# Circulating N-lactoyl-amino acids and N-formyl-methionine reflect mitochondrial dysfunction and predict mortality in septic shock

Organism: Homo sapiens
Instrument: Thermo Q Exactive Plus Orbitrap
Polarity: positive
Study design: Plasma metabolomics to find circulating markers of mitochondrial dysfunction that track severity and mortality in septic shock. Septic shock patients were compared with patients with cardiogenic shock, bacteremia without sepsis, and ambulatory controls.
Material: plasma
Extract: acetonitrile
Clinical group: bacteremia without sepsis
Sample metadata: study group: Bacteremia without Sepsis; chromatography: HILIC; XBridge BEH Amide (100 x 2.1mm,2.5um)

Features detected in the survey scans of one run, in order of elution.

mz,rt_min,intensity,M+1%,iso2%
306.002,4.53,2.0e5,-,-
359.124,4.53,1.2e5,-,-
176.029,4.53,1.1e5,-,-
90.055,4.53,1.1e5,-,-
190.045,4.53,9.8e4,-,-
72.044,4.53,9.7e4,-,-
430.161,4.53,9.7e4,-,-
534.275,4.53,9.6e4,-,-
188.049,4.53,9.5e4,-,-
182.102,4.53,8.2e4,-,-
184.037,4.53,7.9e4,-,-
199.001,4.53,7.8e4,-,-
159.065,4.53,7.6e4,-,-
327.984,4.53,5.8e4,-,-
302.196,4.53,5.8e4,-,-
127.087,4.53,5.7e4,-,-
490.249,4.53,5.5e4,-,-
235.071,4.53,3.8e4,-,-
95.060,4.53,3.8e4,-,-
178.035,4.53,3.5e4,-,-
289.071,4.53,3.0e4,-,-
102.055,4.55,6.8e5,-,-
162.014,4.55,6.4e5,-,-
148.043,4.55,3.9e5,-,-
144.066,4.55,3.0e5,-,-
102.037,4.55,2.5e5,-,-
148.114,4.55,2.4e5,-,-
87.026,4.55,2.3e5,-,-
151.058,4.55,2.3e5,-,-
251.981,4.55,1.7e5,-,-
350.121,4.55,1.6e5,-,-
200.128,4.55,1.6e5,-,-
240.120,4.55,1.5e5,-,-
243.139,4.55,1.3e5,-,-
151.055,4.55,1.2e5,-,-
157.061,4.55,1.1e5,-,-
433.071,4.55,1.1e5,-,-
146.027,4.55,9.4e4,-,-
134.031,4.55,7.6e4,-,-
203.052,4.55,7.4e4,-,-
220.151,4.55,6.7e4,-,-
253.977,4.55,6.6e4,-,-
219.136,4.55,6.3e4,-,-
309.939,4.55,5.8e4,-,-
832.466,4.55,5.6e4,-,-
144.928,4.55,4.9e4,-,-
96.056,4.55,3.1e4,-,-
329.005,4.55,3.0e4,-,-
228.117,4.57,1.5e5,-,-
356.141,4.57,1.1e5,-,-
247.079,4.57,1.1e5,-,-
94.065,4.59,9.5e4,-,-
197.092,4.61,7.5e5,-,-
254.138,4.61,5.2e5,-,-
138.055,4.61,4.9e5,-,-
215.102,4.61,3.4e5,-,-
335.217,4.61,3.0e5,-,-
180.065,4.61,2.0e5,-,-
313.143,4.61,2.0e5,-,-
239.091,4.61,1.7e5,-,-
268.154,4.61,1.0e5,-,-
260.149,4.63,8.3e5,-,-
328.139,4.63,3.2e5,-,-
128.953,4.63,2.6e5,-,-
334.159,4.63,2.1e5,-,-
329.144,4.63,2.0e5,-,-
158.040,4.63,1.5e5,-,-
258.144,4.63,1.3e5,-,-
287.196,4.65,8.3e5,15,-
236.162,4.65,6.9e5,-,-
374.226,4.65,5.7e5,-,-
315.105,4.65,1.7e5,-,-
176.092,4.65,8.4e4,-,-
166.083,4.67,5.8e5,-,-
73.088,4.67,1.5e5,-,-
118.101,4.69,6.9e5,-,-
118.094,4.69,6.2e5,-,-
222.183,4.69,1.7e5,-,-
118.072,4.71,4.5e5,-,-
495.224,4.71,3.8e5,-,-
118.127,4.71,3.6e5,-,-
104.094,4.71,1.8e5,-,-
145.099,4.71,1.5e5,-,-
97.040,4.71,1.0e5,-,-
202.155,4.73,6.9e5,-,-
105.104,4.73,6.8e5,-,-
98.096,4.73,3.8e5,-,-
643.380,4.75,3.1e5,39,-
177.134,4.75,2.2e5,-,-
178.086,4.75,1.6e5,-,-
244.079,4.77,6.6e5,11,-
228.010,4.77,6.5e5,-,-
433.031,4.77,6.2e5,-,-
226.045,4.77,5.3e5,-,-
134.118,4.77,3.7e5,-,-
427.023,4.77,3.6e5,-,-
378.146,4.77,3.0e5,-,-
307.026,4.77,3.0e5,-,-
648.335,4.77,2.5e5,-,-
799.110,4.77,2.4e5,-,-
121.065,4.77,2.0e5,-,-
449.005,4.77,1.7e5,-,-
243.183,4.77,1.5e5,-,-
613.095,4.77,1.5e5,-,-
258.108,4.77,1.5e5,-,-
843.073,4.77,1.3e5,-,-
638.052,4.77,1.1e5,-,-
137.060,4.77,1.0e5,-,-
134.060,4.77,1.0e5,-,-
306.030,4.77,9.4e4,-,-
636.086,4.77,8.3e4,-,-
616.070,4.77,7.4e4,-,-
185.004,4.77,7.0e4,-,-
344.158,4.77,5.6e4,-,-
73.076,4.77,5.3e4,-,-
164.070,4.77,5.2e4,-,-
90.055,4.77,4.1e4,-,-
94.065,4.77,3.2e4,-,-
91.054,4.79,8.9e5,7,-
95.049,4.79,5.0e5,-,-
408.073,4.79,3.7e5,18,-
204.063,4.79,3.2e5,-,-
118.123,4.79,2.8e5,-,-
148.114,4.79,2.2e5,-,-
243.984,4.79,2.1e5,-,-
126.066,4.79,1.7e5,-,-
190.026,4.79,1.4e5,-,-
183.078,4.79,1.4e5,-,-
107.049,4.79,1.3e5,-,-
349.073,4.79,1.3e5,-,-
251.196,4.79,1.1e5,-,-
103.054,4.79,8.8e4,-,-
286.128,4.79,7.4e4,-,-
356.141,4.79,6.5e4,-,-
150.055,4.79,5.5e4,-,-
153.066,4.79,5.1e4,-,-
501.198,4.79,4.7e4,-,-
214.089,4.79,4.6e4,-,-
363.154,4.79,4.4e4,-,-
82.053,4.79,4.1e4,-,-
178.036,4.79,3.6e4,-,-
390.105,4.81,3.9e5,-,-
104.095,4.81,1.9e5,-,-
241.079,4.81,1.5e5,-,-
168.044,4.81,1.3e5,-,-
413.083,4.81,1.0e5,-,-
281.030,4.81,7.1e4,-,-
219.097,4.81,6.4e4,-,-
194.045,4.81,4.6e4,-,-
246.108,4.83,2.9e5,-,-
245.948,4.83,1.9e5,-,-
144.009,4.83,1.1e5,-,-
406.079,4.83,1.1e5,-,-
379.149,4.83,7.3e4,-,-
509.176,4.83,6.0e4,-,-
337.176,4.83,5.4e4,-,-
122.081,4.85,8.3e5,-,-
196.023,4.85,5.2e5,-,-
350.084,4.85,4.6e5,16,-
407.075,4.85,4.0e5,-,-
445.181,4.85,3.4e5,-,-
136.043,4.85,3.0e5,-,-
201.984,4.85,2.7e5,-,-
169.058,4.85,1.9e5,-,-
152.071,4.85,1.9e5,-,-
345.129,4.85,1.7e5,-,-
319.063,4.85,1.5e5,-,-
159.113,4.85,1.2e5,-,-
223.966,4.85,1.1e5,-,-
147.076,4.85,1.0e5,-,-
187.108,4.85,8.1e4,-,-
221.076,4.85,7.7e4,-,-
386.155,4.85,6.9e4,-,-
110.060,4.85,6.4e4,-,-
383.115,4.85,6.2e4,-,-
192.024,4.85,6.0e4,-,-
328.102,4.85,5.8e4,-,-
170.079,4.85,5.8e4,-,-
115.050,4.85,5.7e4,-,-
327.045,4.85,5.7e4,-,-
181.046,4.85,5.4e4,-,-
360.112,4.85,5.4e4,-,-
121.012,4.85,5.1e4,-,-
337.142,4.85,4.8e4,-,-
195.088,4.85,4.6e4,-,-
100.039,4.85,4.4e4,-,-
163.060,4.85,4.2e4,-,-
806.568,4.85,3.5e4,-,-
119.084,4.87,5.0e5,13,-
188.103,4.87,4.5e5,-,-
259.094,4.87,3.9e5,-,-
74.024,4.87,3.3e5,-,-
118.072,4.87,2.1e5,-,-
366.058,4.87,1.4e5,-,-
175.071,4.87,9.6e4,-,-
96.081,4.87,6.9e4,-,-
337.109,4.87,6.7e4,-,-
260.053,4.87,5.4e4,-,-
307.095,4.87,4.5e4,-,-
190.107,4.87,4.5e4,-,-
